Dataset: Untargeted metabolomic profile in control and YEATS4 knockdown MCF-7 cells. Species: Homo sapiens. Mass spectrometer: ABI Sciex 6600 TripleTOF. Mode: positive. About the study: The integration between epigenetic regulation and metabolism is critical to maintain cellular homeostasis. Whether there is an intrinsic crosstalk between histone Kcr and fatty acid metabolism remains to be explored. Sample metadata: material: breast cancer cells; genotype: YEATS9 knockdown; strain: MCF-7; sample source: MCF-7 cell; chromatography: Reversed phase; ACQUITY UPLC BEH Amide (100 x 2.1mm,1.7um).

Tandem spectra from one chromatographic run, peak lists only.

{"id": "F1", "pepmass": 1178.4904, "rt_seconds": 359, "mass_to_charge": [53.9905, 80.0136, 110.8561, 146.1065, 205.8771, 1103.1572, 1156.5049, 1156.6818, 1176.7037, 1178.4929], "intensity": [11, 11, 11, 11, 11, 22, 63, 22, 22, 100]}

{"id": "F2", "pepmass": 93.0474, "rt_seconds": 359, "mass_to_charge": [40.0607, 48.9527, 51.9116, 53.0375, 54.0133, 54.9646, 59.9173, 63.0779, 66.0350, 93.0473], "intensity": [29, 29, 29, 29, 29, 29, 29, 29, 100, 100]}

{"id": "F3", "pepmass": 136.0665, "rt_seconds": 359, "mass_to_charge": [47.0763, 65.0157, 67.0300, 91.0599, 92.0266, 94.0478, 105.0739, 107.0524, 119.0394, 136.0656], "intensity": [3, 6, 9, 3, 15, 6, 3, 3, 100, 29]}

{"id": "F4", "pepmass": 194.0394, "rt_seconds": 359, "mass_to_charge": [55.0198, 57.0225, 58.9941, 59.9228, 84.0264, 89.0262, 92.0266, 93.0080, 100.0417, 148.0426], "intensity": [50, 50, 50, 50, 50, 50, 50, 50, 50, 100]}

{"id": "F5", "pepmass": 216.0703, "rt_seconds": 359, "mass_to_charge": [44.0505, 62.0629, 70.0691, 80.9782, 85.0329, 90.1008, 95.0892, 98.9805, 107.0684, 114.0602], "intensity": [100, 9, 9, 9, 4, 4, 4, 9, 4, 4]}

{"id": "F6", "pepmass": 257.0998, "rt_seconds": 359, "mass_to_charge": [42.0333, 44.0524, 62.0640, 68.0487, 85.0783, 86.0611, 98.9958, 103.0867, 125.0034, 183.0589], "intensity": [2, 3, 2, 2, 100, 2, 2, 13, 43, 3]}

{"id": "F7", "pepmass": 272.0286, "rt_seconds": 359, "mass_to_charge": [60.0577, 70.0703, 75.0313, 83.0668, 85.0783, 116.0743, 125.0018, 168.0175, 178.9917, 181.9994], "intensity": [50, 50, 50, 50, 50, 50, 100, 75, 75, 75]}

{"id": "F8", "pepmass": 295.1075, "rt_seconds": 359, "mass_to_charge": [43.9359, 56.0514, 70.0656, 84.0444, 85.0511, 88.0239, 90.0395, 116.0395, 134.0339, 160.0479], "intensity": [20, 100, 20, 20, 20, 40, 40, 40, 60, 40]}

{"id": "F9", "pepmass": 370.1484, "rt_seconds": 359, "mass_to_charge": [73.0361, 74.0630, 102.0591, 117.8831, 120.0705, 123.1546, 199.0146, 265.0601, 313.1242, 370.1518], "intensity": [20, 40, 20, 20, 20, 20, 40, 40, 60, 100]}

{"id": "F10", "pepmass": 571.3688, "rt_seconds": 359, "mass_to_charge": [70.0656, 102.1159, 108.0128, 139.1235, 147.0832, 187.1180, 191.0428, 244.1732, 357.2632, 571.3766], "intensity": [7, 13, 7, 7, 7, 13, 13, 77, 20, 100]}

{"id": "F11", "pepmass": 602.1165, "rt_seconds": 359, "mass_to_charge": [86.1054, 136.0672, 244.1710, 280.0986, 348.0973, 375.0919, 408.2348, 428.0482, 524.1001, 571.3766], "intensity": [11, 100, 22, 22, 22, 22, 22, 87, 22, 45]}

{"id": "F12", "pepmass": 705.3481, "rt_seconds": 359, "mass_to_charge": [191.0467, 369.0684, 527.1546, 528.1554, 536.1663, 537.1691, 559.1011, 567.1785, 608.1190, 705.3475], "intensity": [26, 26, 26, 26, 26, 38, 100, 26, 26, 85]}

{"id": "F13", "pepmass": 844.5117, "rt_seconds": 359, "mass_to_charge": [199.0602, 207.0139, 227.7812, 243.8307, 336.1454, 355.6526, 537.1332, 705.3587, 767.8098, 844.5212], "intensity": [20, 20, 20, 20, 20, 20, 40, 60, 40, 100]}

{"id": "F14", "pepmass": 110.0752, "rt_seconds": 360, "mass_to_charge": [49.0619, 54.0391, 56.0514, 66.0361, 69.0470, 81.0452, 82.0554, 83.0655, 93.0473, 110.0791], "intensity": [8, 6, 100, 39, 7, 24, 36, 65, 52, 14]}

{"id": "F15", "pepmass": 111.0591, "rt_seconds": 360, "mass_to_charge": [54.0370, 55.0437, 56.0503, 57.0554, 66.0350, 81.0490, 82.0554, 83.0629, 84.0650, 93.0487], "intensity": [8, 7, 9, 4, 4, 32, 100, 23, 5, 3]}

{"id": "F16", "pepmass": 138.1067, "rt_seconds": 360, "mass_to_charge": [56.0493, 68.0533, 69.0481, 81.0477, 82.0618, 83.0655, 93.0459, 94.0477, 95.0603, 96.0453], "intensity": [67, 67, 33, 100, 33, 33, 33, 33, 100, 33]}

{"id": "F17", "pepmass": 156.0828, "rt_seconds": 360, "mass_to_charge": [56.0514, 68.0510, 81.0465, 82.0542, 83.0629, 93.0473, 95.0631, 110.0746], "intensity": [7, 4, 7, 15, 64, 34, 6, 100]}

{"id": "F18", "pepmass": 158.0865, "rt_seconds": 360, "mass_to_charge": [56.0514, 66.0350, 81.0465, 82.0554, 83.0629, 85.0692, 93.0473, 95.0631, 110.0746, 111.0751], "intensity": [8, 2, 8, 12, 58, 2, 29, 7, 100, 4]}

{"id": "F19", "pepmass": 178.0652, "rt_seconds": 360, "mass_to_charge": [56.0535, 60.0730, 61.0156, 72.0426, 74.0630, 88.0252, 89.0076, 93.0419, 96.0536, 133.0415], "intensity": [33, 33, 33, 33, 67, 33, 33, 33, 33, 100]}

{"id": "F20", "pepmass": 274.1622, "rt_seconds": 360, "mass_to_charge": [60.0577, 70.0667, 95.0645, 112.0920, 113.0732, 115.0936, 116.0727, 120.0859, 158.0946, 175.1226], "intensity": [9, 100, 9, 39, 9, 9, 23, 14, 18, 32]}

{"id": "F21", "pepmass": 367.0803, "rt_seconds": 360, "mass_to_charge": [70.0655, 154.9806, 155.0891, 165.9942, 168.0065, 178.9935, 181.9937, 196.0222, 198.9947, 200.0091], "intensity": [16, 27, 22, 16, 56, 16, 100, 16, 16, 16]}

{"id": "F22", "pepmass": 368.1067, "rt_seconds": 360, "mass_to_charge": [70.0679, 127.0845, 168.0210, 169.0135, 174.0271, 181.9880, 183.0037, 191.0427, 200.0468, 219.0492], "intensity": [4, 4, 4, 7, 4, 13, 4, 15, 100, 4]}

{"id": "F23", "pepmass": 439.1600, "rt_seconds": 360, "mass_to_charge": [114.0407, 143.1235, 151.0898, 172.8425, 181.8970, 182.9581, 190.8893, 191.0524, 200.0428, 439.1594], "intensity": [4, 4, 4, 4, 4, 4, 4, 8, 8, 100]}

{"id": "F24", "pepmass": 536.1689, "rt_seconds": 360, "mass_to_charge": [191.0544, 200.0488, 281.0613, 326.9842, 359.1036, 368.1050, 390.0918, 415.0551, 439.1535, 536.1661], "intensity": [22, 100, 60, 16, 22, 88, 22, 27, 22, 27]}

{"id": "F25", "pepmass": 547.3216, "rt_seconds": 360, "mass_to_charge": [70.0655, 266.1708, 294.1668, 311.2096, 365.2040, 368.1131, 382.2513, 400.2580, 530.2986, 547.3235], "intensity": [1, 2, 2, 2, 2, 1, 1, 2, 1, 100]}

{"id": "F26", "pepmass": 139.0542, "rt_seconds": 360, "mass_to_charge": [44.9599, 53.0007, 56.9662, 58.0009, 66.0350, 67.0311, 69.0330, 81.0503, 95.0645, 123.0969], "intensity": [10, 10, 100, 10, 10, 10, 10, 21, 21, 21]}

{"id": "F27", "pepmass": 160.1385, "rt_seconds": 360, "mass_to_charge": [43.0212, 44.0524, 55.0563, 58.0662, 59.0491, 60.0828, 83.0527, 100.0782, 101.0620, 160.1386], "intensity": [5, 5, 100, 5, 19, 43, 44, 19, 28, 4]}

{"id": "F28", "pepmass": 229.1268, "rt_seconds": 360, "mass_to_charge": [55.0583, 58.0694, 60.0839, 70.0667, 83.0489, 86.0624, 101.0634, 132.0723, 142.0930, 166.0377], "intensity": [10, 14, 10, 100, 14, 10, 10, 14, 10, 14]}

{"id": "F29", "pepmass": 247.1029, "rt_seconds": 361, "mass_to_charge": [44.0505, 56.0493, 67.9965, 70.0690, 72.0832, 74.0243, 84.0457, 86.0676, 88.0357, 114.0587], "intensity": [100, 20, 20, 40, 80, 20, 40, 40, 40, 40]}

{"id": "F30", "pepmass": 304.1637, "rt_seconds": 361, "mass_to_charge": [71.0050, 72.0844, 84.0470, 101.0210, 124.0076, 129.0151, 130.0564, 142.0227, 156.0655, 185.0283], "intensity": [24, 60, 48, 36, 48, 36, 24, 24, 36, 100]}
